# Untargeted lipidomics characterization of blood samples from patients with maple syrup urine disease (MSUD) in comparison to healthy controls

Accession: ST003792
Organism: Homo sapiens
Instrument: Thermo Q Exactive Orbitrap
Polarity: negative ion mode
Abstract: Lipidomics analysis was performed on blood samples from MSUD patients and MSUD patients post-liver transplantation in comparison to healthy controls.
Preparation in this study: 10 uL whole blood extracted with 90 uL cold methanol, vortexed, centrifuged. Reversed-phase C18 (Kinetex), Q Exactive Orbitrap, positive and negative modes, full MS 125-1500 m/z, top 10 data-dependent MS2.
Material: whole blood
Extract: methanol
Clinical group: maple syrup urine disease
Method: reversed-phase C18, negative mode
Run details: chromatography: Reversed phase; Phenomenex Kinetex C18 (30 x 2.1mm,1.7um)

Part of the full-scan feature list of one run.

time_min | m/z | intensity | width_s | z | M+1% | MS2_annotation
3.49 | 756.590 | 1.8e6 | 5 | 1 | 47 |
3.49 | 1425.920 | 1.7e6 | 4 | 1 | 75 |
3.49 | 889.702 | 1.5e6 | 4 | 1 | 50 |
3.49 | 703.551 | 9.2e5 | 8 | 1 | 54 |
3.49 | 1032.756 | 6.9e5 | 4 | 1 | 82 |
3.49 | 664.589 | 5.0e5 | 5 | - | - |
3.49 | 665.536 | 4.9e5 | 5 | - | - |
3.51 | 873.706 | 1.2e8 | 5 | 1 | 55 |
3.51 | 704.620 | 4.5e7 | 5 | 1 | 48 |
3.51 | 899.722 | 6.4e6 | 6 | 1 | 54 |
3.51 | 644.598 | 4.3e6 | 5 | 1 | 49 |
3.51 | 799.668 | 2.7e6 | 5 | 1 | 46 |
3.51 | 707.594 | 2.7e6 | 5 | - | - |
3.51 | 690.604 | 2.6e6 | 5 | 1 | 46 |
3.51 | 730.636 | 1.6e6 | 4 | - | - |
3.51 | 680.576 | 1.6e6 | 5 | - | - |
3.51 | 832.623 | 1.6e6 | 4 | 1 | 56 | C49H88NO7P [M-H]-
3.51 | 782.607 | 1.5e6 | 4 | 1 | 48 | C45H86NO7P [M-H]-
3.51 | 734.631 | 1.4e6 | 5 | 1 | 41 |
3.51 | 696.616 | 6.0e5 | 4 | - | - |
3.51 | 936.706 | 3.6e5 | 6 | 1 | 65 |
3.51 | 903.719 | 2.9e5 | 5 | - | - |
3.51 | 218.429 | 2.5e5 | 5 | - | - |
3.53 | 849.663 | 1.8e6 | 5 | 1 | 52 |
3.53 | 876.680 | 1.1e6 | 7 | - | - |
3.53 | 955.710 | 1.0e6 | 7 | 1 | 53 |
3.53 | 651.605 | 1.0e6 | 3 | - | - |
3.53 | 722.631 | 6.8e5 | 5 | 1 | 64 |
3.53 | 667.551 | 3.0e5 | 5 | - | - |
3.53 | 912.707 | 2.9e5 | 7 | - | - |
3.53 | 928.702 | 2.7e5 | 3 | - | - |
3.53 | 605.446 | 2.6e5 | 16 | - | - |
3.53 | 728.596 | 2.2e5 | 5 | 1 | 38 |
3.55 | 887.723 | 5.9e6 | 7 | 1 | 51 |
3.55 | 692.620 | 4.9e6 | 4 | 1 | 48 |
3.55 | 666.605 | 1.1e6 | 5 | 1 | 49 |
3.55 | 655.552 | 1.1e6 | 3 | - | - |
3.55 | 739.589 | 1.1e6 | 5 | 1 | 55 |
3.55 | 718.637 | 5.0e5 | 4 | - | - |
3.55 | 758.605 | 3.5e5 | 8 | 1 | 36 |
